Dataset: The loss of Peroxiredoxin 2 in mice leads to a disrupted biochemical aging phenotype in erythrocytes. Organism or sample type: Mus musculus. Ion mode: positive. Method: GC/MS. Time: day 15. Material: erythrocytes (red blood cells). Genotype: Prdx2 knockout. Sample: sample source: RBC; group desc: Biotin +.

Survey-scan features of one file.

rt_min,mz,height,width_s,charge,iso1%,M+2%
12.40,72.2,7.6e4,2,-,-,-
12.41,132.3,1.3e5,1,-,-,-
12.41,117.2,1.2e5,1,-,-,-
12.41,89.5,1.1e5,1,-,-,-
12.41,70.1,7.4e4,2,-,-,-
12.41,131.0,6.1e4,2,-,-,-
12.41,104.1,2.6e5,1,-,-,-
12.41,71.2,2.6e5,1,-,-,-
12.41,208.1,1.9e5,2,-,-,-
12.41,78.0,1.6e5,1,-,-,-
12.41,69.1,1.4e5,1,-,-,-
12.41,79.0,1.2e5,1,-,-,-
12.41,301.4,1.0e5,1,-,-,-
12.41,119.2,1.0e5,2,-,-,-
12.41,103.0,9.7e4,1,-,-,-
12.41,85.1,9.1e4,2,-,-,-
12.41,56.1,7.9e4,1,-,-,-
12.41,106.0,7.7e4,1,-,-,-
12.41,67.0,7.3e4,2,-,-,-
12.41,90.3,2.4e5,1,-,-,-
12.41,65.1,1.1e5,1,-,-,-
12.41,147.9,6.6e4,2,-,-,-
12.41,118.3,6.1e4,1,-,-,-
12.43,117.1,6.2e4,1,-,-,-
12.45,298.9,5.8e4,2,-,-,-
12.47,146.3,9.6e4,2,-,-,-
12.47,220.9,6.0e4,2,-,-,-
12.48,355.2,5.9e4,1,-,-,-
12.49,299.1,1.2e5,2,-,-,-
12.49,193.1,6.0e4,3,-,-,-
12.50,74.0,6.3e4,3,-,-,-
12.50,209.1,1.0e5,6,-,-,-
12.50,96.1,8.9e4,3,-,-,-
12.51,217.2,1.6e5,1,1,17,10
12.51,204.2,1.5e5,2,-,-,-
12.51,205.3,9.9e4,2,-,-,-
12.51,305.2,6.0e4,2,-,-,-
12.51,146.3,8.9e4,2,-,-,-
12.51,283.1,8.0e4,2,-,-,-
12.51,341.2,6.3e4,1,-,-,-
12.52,59.2,6.0e4,1,-,-,-
12.52,190.8,8.5e4,3,-,-,-
12.53,206.6,2.0e5,2,-,-,-
12.55,95.1,6.7e4,1,-,-,-
12.55,92.9,6.2e4,2,-,-,-
12.57,97.1,7.2e4,1,-,-,-
12.57,57.2,9.4e4,2,-,-,-
12.57,56.2,8.5e4,1,-,-,-
12.57,69.2,8.0e4,2,-,-,-
12.57,83.1,7.1e4,1,-,-,-
12.58,132.4,7.1e4,4,-,-,-
12.59,80.1,2.5e5,1,-,-,-
12.59,91.0,2.3e5,1,-,-,-
12.59,93.0,2.1e5,1,-,-,-
12.59,77.0,2.0e5,2,-,-,-
12.59,55.2,1.8e5,2,-,-,-
12.59,119.2,1.8e5,1,-,-,-
12.59,106.1,1.7e5,1,-,-,-
12.59,117.0,1.6e5,2,-,-,-
12.59,133.2,1.3e5,3,-,-,-
12.59,131.1,1.3e5,2,-,-,-
12.59,78.0,1.2e5,2,-,-,-
12.59,96.0,1.1e5,2,-,-,-
12.59,134.2,1.0e5,1,-,-,-
12.59,129.1,9.7e4,2,-,-,-
12.59,145.3,9.5e4,1,-,-,-
12.59,107.1,8.4e4,1,-,-,-
12.59,116.3,8.1e4,2,-,-,-
12.59,92.1,8.0e4,1,-,-,-
12.59,94.1,8.0e4,1,-,-,-
12.59,54.1,7.2e4,1,-,-,-
12.59,105.2,6.6e4,2,-,-,-
12.59,171.1,5.9e4,1,-,-,-
12.59,67.1,2.4e5,1,-,-,-
12.59,79.3,2.4e5,2,-,-,-
12.59,74.1,1.3e5,2,-,-,-
12.59,81.1,1.2e5,1,-,-,-
12.59,72.1,9.8e4,1,-,-,-
12.59,148.2,9.7e4,3,-,-,-
12.59,120.2,7.6e4,1,-,-,-
12.59,53.1,7.4e4,1,-,-,-
12.59,149.2,7.4e4,2,-,-,-
12.59,118.1,6.7e4,1,-,-,-
12.59,144.6,6.4e4,1,-,-,-
12.59,71.0,6.3e4,2,-,-,-
12.59,121.2,6.2e4,2,-,-,-
12.59,175.3,5.9e4,1,-,-,-
12.59,161.3,5.8e4,1,-,-,-
12.60,146.3,8.3e4,2,-,-,-
12.61,281.2,1.7e5,1,-,-,-
12.63,149.1,6.3e4,1,-,-,-
12.63,191.1,1.1e5,4,-,-,-
12.63,341.1,6.8e4,3,-,-,-
12.64,206.4,1.1e5,2,-,-,-
12.65,69.3,6.8e4,2,-,-,-
12.65,56.2,1.1e5,1,-,-,-
12.65,55.1,8.1e4,2,-,-,-
12.66,57.1,7.3e4,1,-,-,-
12.66,67.1,6.4e4,2,-,-,-
12.67,72.3,9.3e4,3,-,-,-
12.68,74.4,1.3e5,2,-,-,-
12.68,132.9,8.7e4,3,-,-,-
12.68,69.0,6.4e4,2,-,-,-
12.68,221.2,6.3e4,2,-,-,-
12.69,205.4,5.8e4,4,-,-,-
12.70,319.4,6.0e4,1,-,-,-
12.71,299.2,1.1e5,6,-,-,-
12.71,116.9,7.8e4,2,-,-,-
12.71,55.2,7.6e4,3,-,-,-
12.71,300.3,6.1e4,2,-,-,-
12.71,72.4,1.5e5,2,-,-,-
12.71,318.3,1.2e5,1,-,-,-
12.71,315.3,6.5e4,2,-,-,-
12.74,191.0,1.0e5,4,-,-,-
12.75,77.1,1.2e5,1,-,-,-
12.75,74.1,9.8e4,2,-,-,-
12.75,205.8,7.7e4,2,-,-,-
12.75,298.9,6.4e4,2,-,-,-
12.75,267.0,5.8e4,1,-,-,-
12.77,95.0,6.1e4,1,-,-,-
12.78,193.1,6.5e4,4,-,-,-
12.78,267.2,6.3e4,2,1,27,-
12.80,205.7,8.9e4,2,-,-,-
12.80,92.8,5.8e4,3,-,-,-
12.80,145.5,5.8e4,3,-,-,-
12.80,96.1,1.2e5,2,-,-,-
12.80,315.2,8.4e4,1,1,27,-
12.80,149.1,7.2e4,1,-,-,-
12.80,340.9,6.3e4,2,-,-,-
12.81,299.2,1.3e5,1,1,32,-
12.81,95.2,6.4e4,1,-,-,-
12.84,148.1,8.4e4,5,-,-,-
12.85,341.2,8.5e4,1,-,-,-
12.85,204.3,7.7e4,2,-,-,-
12.85,205.2,6.8e4,1,-,-,-
12.85,117.1,6.2e4,1,-,-,-
12.85,245.1,1.7e5,1,1,12,-
12.85,217.1,8.2e4,2,-,-,-
12.86,149.2,6.6e4,5,-,-,-
12.87,78.2,5.9e4,1,-,-,-
12.88,146.4,8.1e4,1,-,-,-
12.88,355.2,7.1e4,2,-,-,-
12.88,267.2,5.7e4,2,-,-,-
12.89,221.2,1.0e5,2,1,26,-
12.89,341.1,6.3e4,3,-,-,-
12.90,282.1,6.8e4,5,-,-,-
12.91,129.2,6.7e4,2,-,-,-
12.91,206.1,7.4e4,4,-,-,-
12.92,96.0,1.2e5,1,-,-,-
12.93,282.0,7.3e4,1,-,-,-
12.93,95.2,6.9e4,3,-,-,-
12.93,78.2,6.2e4,2,-,-,-
12.93,55.1,6.0e4,2,-,-,-
12.94,69.0,6.3e4,4,-,-,-
12.96,74.2,1.1e5,5,-,-,-
12.96,282.2,7.0e4,2,-,-,-
12.97,204.3,1.3e5,1,-,-,-
12.97,205.3,6.6e4,2,-,-,-
12.97,72.1,7.2e4,2,-,-,-
12.98,146.4,6.6e4,2,-,-,-
12.99,283.2,7.4e4,1,-,-,-
12.99,311.4,6.2e4,2,-,-,-
12.99,149.0,6.1e4,5,-,-,-
12.99,209.1,1.2e5,3,-,-,-
12.99,55.2,7.2e4,1,-,-,-
13.01,205.0,6.0e4,2,-,-,-
13.02,342.2,6.0e4,4,-,-,-
13.02,282.0,7.0e4,2,-,-,-
13.03,206.5,2.2e5,2,-,-,-
13.04,193.2,7.3e4,2,-,-,-
13.04,95.1,6.2e4,4,-,-,-
13.05,209.2,1.2e5,2,-,-,-
13.06,146.4,1.2e5,2,-,-,-
13.06,90.0,1.6e5,1,-,-,-
13.06,85.1,1.3e5,1,-,-,-
13.06,89.1,8.4e4,1,-,-,-
13.06,329.2,8.2e4,2,-,-,-
13.06,132.0,8.1e4,1,-,-,-
13.07,119.1,1.6e5,1,-,-,-
13.07,69.1,1.6e5,1,-,-,-
13.07,78.0,1.5e5,1,-,-,-
13.07,79.0,1.3e5,1,-,-,-
13.07,117.1,1.1e5,1,-,-,-
13.07,69.9,1.1e5,1,-,-,-
13.07,65.0,1.0e5,1,-,-,-
13.07,134.2,9.8e4,1,-,-,-
13.07,106.1,9.7e4,1,-,-,-
13.07,56.2,9.2e4,1,-,-,-
13.07,77.0,9.1e4,2,-,-,-
13.07,147.9,8.7e4,1,-,-,-
13.07,149.0,7.6e4,2,-,-,-
13.07,118.2,7.2e4,1,-,-,-
13.07,83.2,7.0e4,1,-,-,-
13.07,67.1,6.5e4,2,-,-,-
13.07,102.6,6.2e4,3,-,-,-
13.07,130.9,7.1e4,3,-,-,-
13.08,295.2,6.0e4,2,-,-,-
13.08,208.9,8.6e4,2,-,-,-
13.09,221.3,7.0e4,2,-,-,-
13.09,372.1,1.8e5,1,-,-,-
